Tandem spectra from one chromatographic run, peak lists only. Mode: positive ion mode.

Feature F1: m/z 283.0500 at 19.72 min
> 252.9969=0.01
> 266.0204=0.01
> 267.0163=0.01
> 283.0490=1.00

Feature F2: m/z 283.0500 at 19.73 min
> 95.1293=0.03
> 113.0281=0.04
> 123.1062=0.03
> 129.0889=0.03
> 133.0555=0.04
> 138.9798=0.03
> 177.1117=0.08
> 184.9760=0.04
> 195.0709=0.05
> 205.2076=0.05
> 209.2068=0.05
> 213.1661=0.04
> 219.1382=0.03
> 222.1193=0.03
> 223.1031=0.06
> 225.0475=0.06
> 226.2627=0.03
> 227.0328=0.04
> 227.9946=0.03
> 237.2561=0.11
> 240.1286=0.04
> 241.1989=0.05
> 247.1773=0.19
> 264.2836=0.08
> 265.1158=1.00
> 266.1874=0.06
> 267.0550=0.24
> 269.2199=0.03

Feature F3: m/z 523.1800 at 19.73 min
> 104.1072=0.50
> 105.1106=0.06
> 159.0655=0.03
> 184.0735=1.00
> 185.0773=0.09
> 258.1118=0.01
> 339.2838=0.01
> 340.2956=0.01
> 341.0075=0.01
> 504.3454=0.06
> 505.3489=0.07

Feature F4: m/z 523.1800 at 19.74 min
> 184.0324=0.35
> 184.9113=0.04
> 364.3585=0.04
> 365.3027=0.06
> 459.2485=0.01
> 460.3565=0.01
> 463.3172=0.02
> 478.4096=0.02
> 504.4012=1.00
> 505.3943=0.60
> 506.3634=0.02

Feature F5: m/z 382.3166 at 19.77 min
> 103.0756=1.00
> 188.1559=0.05
> 234.2646=0.05
> 361.8965=0.04

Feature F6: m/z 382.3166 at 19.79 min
> 103.0385=1.00
> 123.0828=0.02
> 155.0339=0.02
> 175.0543=0.55
> 203.1217=0.02
> 209.1067=0.02
> 222.1755=0.02
> 252.8990=0.02
> 255.1996=0.03
> 258.1235=0.02
> 268.0704=0.03
> 283.2983=0.02
> 294.1119=0.03
> 305.9888=0.02
> 307.2018=0.02
> 308.3632=0.02
> 309.1760=0.03
> 322.0232=0.06
> 323.2741=0.03
> 324.1643=0.06
> 336.1885=0.06
> 337.3103=0.29
> 338.0768=0.05
> 346.3629=0.04
> 347.3063=0.02
> 350.1985=0.02
> 364.2530=0.44
> 365.2848=0.10

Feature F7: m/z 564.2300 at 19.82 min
> 184.0117=0.85
> 223.0513=0.06
> 299.0522=0.09
> 346.2885=0.17
> 364.2093=0.17
> 369.8139=0.09
> 423.3357=0.23
> 447.0377=0.18
> 459.3508=0.07
> 460.0381=0.20
> 465.3023=0.24
> 466.3393=0.12
> 473.2912=0.07
> 475.7736=0.07
> 477.1657=0.07
> 478.4276=0.11
> 486.1610=0.08
> 490.6848=0.06
> 501.2838=0.27
> 502.9384=0.06
> 504.1782=0.29
> 506.2669=0.17
> 507.1632=0.07
> 519.2297=0.66
> 528.2015=0.12
> 536.4580=0.06
> 546.3359=1.00
> 547.3192=0.57

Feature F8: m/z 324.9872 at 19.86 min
> 163.1086=0.04
> 179.0553=0.06
> 181.1208=0.04
> 184.9686=0.06
> 189.1717=0.04
> 193.1814=0.04
> 205.1084=0.05
> 209.0475=0.04
> 221.0145=0.04
> 229.1303=0.05
> 249.8774=0.05
> 255.1258=0.07
> 259.2732=0.04
> 261.1964=0.10
> 265.1061=0.16
> 267.1968=0.17
> 269.2561=0.13
> 279.2694=0.12
> 280.2894=0.14
> 281.1695=0.04
> 282.9072=0.09
> 283.8900=0.04
> 289.1214=0.20
> 293.2421=0.07
> 295.1772=0.04
> 306.2765=0.31
> 307.1939=1.00
> 308.1972=0.08

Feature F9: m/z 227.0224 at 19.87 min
> 95.0813=0.03
> 109.1107=0.03
> 113.0986=0.09
> 121.0551=0.03
> 123.0641=0.04
> 125.0334=0.02
> 135.0770=0.02
> 149.0502=0.06
> 165.0333=0.02
> 167.0641=0.07
> 168.1373=0.01
> 169.0912=0.19
> 171.0923=0.03
> 173.0778=0.02
> 177.1507=0.04
> 181.0870=0.03
> 183.0520=0.02
> 184.9562=0.04
> 191.1028=0.35
> 195.1473=0.05
> 199.1469=0.04
> 209.1009=1.00
> 210.0616=0.06
> 210.9456=0.69
> 217.7748=0.02

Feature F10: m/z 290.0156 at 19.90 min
> 88.0949=0.03
> 106.0641=0.03
> 127.0827=0.03
> 146.0703=0.04
> 156.0701=0.03
> 162.0383=0.03
> 167.0948=0.04
> 169.1819=0.06
> 171.0745=0.07
> 202.2294=0.05
> 216.2104=0.04
> 227.1618=0.19
> 228.1873=0.04
> 230.1575=0.11
> 231.2583=0.06
> 232.1712=0.05
> 233.2906=0.08
> 234.0591=0.03
> 243.2697=0.04
> 244.9854=0.04
> 248.2690=0.05
> 254.2556=0.03
> 255.2098=0.04
> 271.3149=0.17
> 272.2044=0.19
> 273.1172=1.00
> 273.7277=0.06
> 280.1349=0.03

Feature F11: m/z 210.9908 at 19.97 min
> 83.0938=0.02
> 97.0388=0.03
> 98.1074=0.02
> 99.0089=0.01
> 109.1332=0.08
> 113.0939=0.03
> 127.1380=0.03
> 129.1018=0.02
> 133.0870=0.03
> 135.0779=0.02
> 138.1051=0.04
> 141.1416=0.06
> 147.1341=0.22
> 149.0369=0.03
> 151.0460=0.09
> 152.0594=0.03
> 155.1079=0.03
> 165.1472=0.19
> 168.9110=0.22
> 175.1016=0.08
> 177.9526=0.01
> 183.1231=0.06
> 184.1654=0.02
> 193.0694=1.00
> 194.8600=0.29

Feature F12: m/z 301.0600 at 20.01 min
> 128.9788=0.04
> 131.1645=0.03
> 137.1125=0.07
> 154.1540=0.06
> 159.1185=0.05
> 161.1685=0.05
> 190.1563=0.04
> 201.0180=0.06
> 205.2507=0.04
> 215.1666=0.06
> 227.2691=0.06
> 240.2485=0.87
> 241.2419=0.16
> 242.0125=0.04
> 243.0155=0.23
> 245.1856=0.08
> 255.1815=0.32
> 256.1208=0.27
> 256.9959=0.14
> 257.9057=0.04
> 259.8361=0.14
> 265.1599=0.12
> 267.2406=0.04
> 269.3048=0.15
> 283.2562=0.95
> 284.2132=0.61
> 285.0067=1.00
> 286.0211=0.03

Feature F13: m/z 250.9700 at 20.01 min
> 95.0855=0.02
> 109.1023=0.02
> 153.0702=0.04
> 204.1389=0.02
> 233.0367=0.03
> 233.1882=0.02
> 240.9492=0.04
> 241.9889=0.02
> 250.9690=1.00

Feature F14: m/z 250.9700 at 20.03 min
> 59.0349=0.04
> 110.9880=0.03
> 113.0736=0.03
> 117.0326=0.08
> 123.0503=0.19
> 125.1444=0.05
> 133.0257=0.05
> 137.1396=0.05
> 138.9865=0.06
> 159.1118=0.06
> 161.0630=0.04
> 163.1168=0.06
> 167.1291=0.03
> 175.0646=0.22
> 181.2086=0.10
> 187.2057=0.04
> 189.1335=0.06
> 191.2318=0.06
> 192.9947=0.09
> 195.1116=0.06
> 205.1442=0.09
> 207.0546=0.06
> 209.0608=0.24
> 210.0620=0.07
> 215.0394=0.24
> 223.1773=0.07
> 232.2585=0.08
> 233.2167=1.00

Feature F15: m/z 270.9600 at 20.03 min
> 90.0459=0.34
> 128.9535=0.35
> 135.1812=0.38
> 143.1874=0.37
> 158.1537=1.00
> 258.7172=0.38

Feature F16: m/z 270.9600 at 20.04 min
> 101.1142=0.07
> 111.1485=0.06
> 113.1242=0.05
> 129.1094=0.04
> 139.1702=0.04
> 161.1155=0.05
> 168.0454=0.04
> 171.2156=0.04
> 172.0913=0.04
> 175.1422=0.07
> 183.1925=0.08
> 185.1137=0.06
> 195.1022=0.05
> 197.1567=0.13
> 208.1200=0.10
> 211.0659=0.33
> 212.0840=0.04
> 213.1910=0.07
> 214.1887=0.07
> 221.2274=0.05
> 225.0914=0.15
> 227.1568=0.15
> 228.1562=0.04
> 229.2098=0.15
> 229.9615=0.07
> 235.1527=0.16
> 253.1613=1.00
> 254.2219=0.19

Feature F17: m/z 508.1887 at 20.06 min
> 148.9871=0.09
> 166.9579=0.08
> 223.0507=0.13
> 240.9820=0.02
> 297.0652=0.19
> 371.1004=0.39
> 371.8997=0.01
> 445.1103=0.63
> 445.9741=0.02
> 460.7957=0.02
> 461.8337=0.06
> 463.0291=1.00
> 464.0481=0.02

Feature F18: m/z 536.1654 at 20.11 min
> 99.0442=0.01
> 100.1122=0.02
> 147.0660=0.04
> 149.0451=0.57
> 167.0556=0.14
> 173.0811=0.11
> 184.0733=0.05
> 221.0845=0.12
> 223.0637=0.11
> 225.0431=0.05
> 239.0953=0.07
> 266.2827=0.02
> 281.0516=0.76
> 281.2469=0.03
> 299.0622=1.00
> 326.9657=0.07
> 341.0183=0.10
> 344.9767=0.27
> 355.0703=0.02
> 359.0289=0.14
> 364.2635=0.03
> 415.0372=0.38

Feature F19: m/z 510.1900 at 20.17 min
> 148.9605=0.05
> 150.0134=0.01
> 150.9689=0.01
> 166.9147=0.05
> 169.0541=0.03
> 184.0672=0.02
> 223.1120=0.06
> 224.1123=0.03
> 225.0557=0.05
> 243.0952=0.01
> 283.0665=0.02
> 297.0514=0.05
> 298.0768=0.04
> 298.9770=0.10
> 371.0326=0.05
> 372.0579=0.06
> 373.1482=0.33
> 446.1911=0.04
> 447.0791=0.67
> 447.7945=0.02
> 463.4244=0.06
> 464.4340=0.24
> 465.1088=1.00
> 465.9742=0.03
> 492.3709=0.14

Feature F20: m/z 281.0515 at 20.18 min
> 97.1189=0.02
> 123.1271=0.05
> 125.1445=0.02
> 127.1430=0.02
> 135.0972=0.02
> 143.1729=0.02
> 151.1072=0.02
> 156.1538=0.02
> 163.1818=0.02
> 165.1490=0.03
> 169.1117=0.02
> 182.1777=0.03
> 191.1656=0.02
> 199.1023=0.03
> 207.1131=0.03
> 209.1416=0.02
> 210.2115=0.04
> 217.2286=0.03
> 221.1476=0.23
> 221.7609=0.02
> 225.2167=0.04
> 239.2720=0.02
> 245.1978=0.35
> 246.2310=0.17
> 253.2692=0.03
> 263.1964=1.00
> 264.2319=0.51
> 265.1465=0.03

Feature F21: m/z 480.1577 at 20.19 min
> 97.1019=0.02
> 104.1072=1.00
> 109.1015=0.02
> 117.0102=0.06
> 124.9999=0.10
> 127.0160=0.04
> 147.0210=0.03
> 149.0226=0.02
> 179.0477=0.02
> 181.0262=0.23
> 184.0735=0.32
> 240.1000=0.33
> 243.0179=0.02
> 273.0285=0.08
> 274.0357=0.03
> 339.2904=0.19
> 354.1893=0.02

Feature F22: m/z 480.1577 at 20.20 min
> 104.0467=0.14
> 123.0926=0.02
> 125.0812=0.02
> 127.1447=0.03
> 146.9787=0.03
> 179.1064=0.02
> 180.9843=0.09
> 184.0028=0.05
> 240.0046=0.13
> 272.9800=0.37
> 273.9860=0.19
> 293.1681=0.04
> 339.3178=0.41
> 350.2447=0.03
> 370.1372=0.02
> 406.3378=0.02
> 417.2091=0.21
> 419.4864=0.05
> 420.4265=0.02
> 421.4453=0.03
> 422.4121=0.03
> 433.3430=0.02
> 434.3306=0.05
> 435.2831=0.33
> 437.2649=0.02
> 461.4095=0.05
> 462.3058=1.00
> 463.3401=0.07

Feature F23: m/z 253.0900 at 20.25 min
> 97.0802=0.04
> 99.0800=0.02
> 100.1135=0.03
> 111.0502=0.03
> 123.0701=0.03
> 127.1131=0.03
> 136.0874=0.03
> 141.1306=0.03
> 151.0293=0.07
> 154.9922=0.04
> 161.0431=0.02
> 169.0689=0.11
> 171.0374=0.05
> 174.9875=0.03
> 176.9594=0.02
> 179.2102=0.04
> 193.1087=0.11
> 194.9960=0.37
> 196.0142=0.02
> 197.0371=0.14
> 207.2163=0.08
> 209.1455=0.02
> 210.9374=0.57
> 211.8975=0.03
> 217.1359=0.23
> 225.1844=0.10
> 235.1257=1.00
> 235.9678=0.02

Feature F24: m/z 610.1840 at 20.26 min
> 100.1122=0.02
> 149.0450=0.16
> 167.0554=0.03
> 184.0735=0.02
> 221.0846=0.27
> 225.0437=0.02
> 239.0952=0.12
> 266.9994=0.04
> 268.9782=0.01
> 281.0517=0.14
> 285.0100=0.30
> 299.0622=0.22
> 326.9677=0.01
> 344.9766=0.05
> 355.0703=1.00
> 400.9854=0.11
> 415.0377=0.09
> 418.9951=0.07
> 425.3281=0.02
> 489.0546=0.01

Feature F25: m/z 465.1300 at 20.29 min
> 109.1016=0.23
> 113.0975=0.37
> 123.0815=0.24
> 154.9446=0.22
> 163.1292=0.23
> 192.0135=0.22
> 193.0600=0.27
> 207.0247=0.32
> 213.0511=0.35
> 225.7422=0.23
> 233.7485=0.22
> 255.1727=0.36
> 257.0345=0.43
> 258.0380=0.49
> 259.0132=0.53
> 292.2943=0.24
> 311.7175=0.23
> 331.1317=0.86
> 377.0936=0.47
> 387.1961=0.31
> 409.1118=0.43
> 433.1543=1.00
> 451.0167=0.22

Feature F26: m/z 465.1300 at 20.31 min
> 113.1448=0.10
> 195.1656=0.05
> 255.2133=0.08
> 256.9483=0.09
> 258.0417=0.09
> 258.9937=0.11
> 271.1711=0.11
> 283.2060=0.10
> 295.3024=0.08
> 347.1481=0.08
> 353.1330=0.05
> 360.2888=0.07
> 365.3474=0.05
> 377.3516=0.04
> 385.4298=0.05
> 387.2342=0.26
> 391.4503=0.09
> 402.3254=0.13
> 405.4413=0.14
> 406.8254=0.07
> 409.0984=0.45
> 419.2622=0.16
> 420.3440=0.51
> 429.3125=0.11
> 433.2744=0.36
> 447.4438=1.00
> 448.1525=0.69
> 449.1925=0.10

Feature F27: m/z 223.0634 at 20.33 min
> 110.9310=0.03
> 139.0671=0.02
> 147.1152=0.01
> 149.0532=0.06
> 153.1490=0.02
> 159.1700=0.02
> 163.0318=0.12
> 164.1554=0.03
> 165.1833=0.04
> 167.1869=0.04
> 177.0723=0.27
> 178.0443=0.03
> 182.0275=0.03
> 187.2089=0.03
> 195.1808=0.03
> 205.1980=0.25
> 206.0773=0.02
> 207.0221=1.00
> 207.7776=0.03
> 209.0675=0.02

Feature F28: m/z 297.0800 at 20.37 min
> 109.0662=0.02
> 123.0751=0.01
> 139.1174=0.01
> 141.0530=0.01
> 151.1628=0.01
> 165.1212=0.01
> 167.0977=0.01
> 181.1741=0.01
> 183.1839=0.02
> 195.1588=0.02
> 199.1044=0.01
> 223.0989=0.02
> 233.2432=0.04
> 237.0894=0.02
> 238.1824=0.02
> 241.0882=0.02
> 251.1865=0.03
> 253.3010=0.01
> 255.1502=0.02
> 256.0287=0.02
> 261.1349=0.10
> 269.1647=0.02
> 279.1621=1.00
> 280.0821=0.04
> 281.0046=0.98
> 282.1652=0.01

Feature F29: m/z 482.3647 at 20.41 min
> 104.1072=1.00
> 125.0001=0.04
> 167.9798=0.04
> 184.0735=0.18
> 421.2098=0.07
> 482.3611=0.38

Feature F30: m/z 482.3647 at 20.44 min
> 101.0642=0.01
> 104.0835=1.00
> 123.0829=0.02
> 167.9730=0.04
> 184.0555=0.03
> 309.2172=0.01
> 323.7621=0.01
> 341.3128=0.09
> 343.3814=0.01
> 361.1831=0.06
> 379.2744=0.03
> 383.1940=0.01
> 401.3598=0.03
> 405.3939=0.02
> 419.2873=0.11
> 420.3722=0.02
> 421.2156=0.59
> 422.2739=0.06
> 423.2829=0.03
> 424.4418=0.02
> 425.2278=0.01
> 426.1482=0.01
> 437.4110=0.26
> 438.3062=0.02
> 446.3038=0.01
> 464.3856=0.25
> 465.3704=0.37
> 466.0963=0.02

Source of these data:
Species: Mus musculus
Mass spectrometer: LTQ Orbitrap Velos
Treatment: mock infection (PBS)
Method: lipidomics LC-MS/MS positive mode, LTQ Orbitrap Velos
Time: 2 days
Material: lung
Study: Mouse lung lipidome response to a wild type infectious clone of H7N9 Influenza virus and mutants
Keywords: omics, lipidomics, H7N9
MassIVE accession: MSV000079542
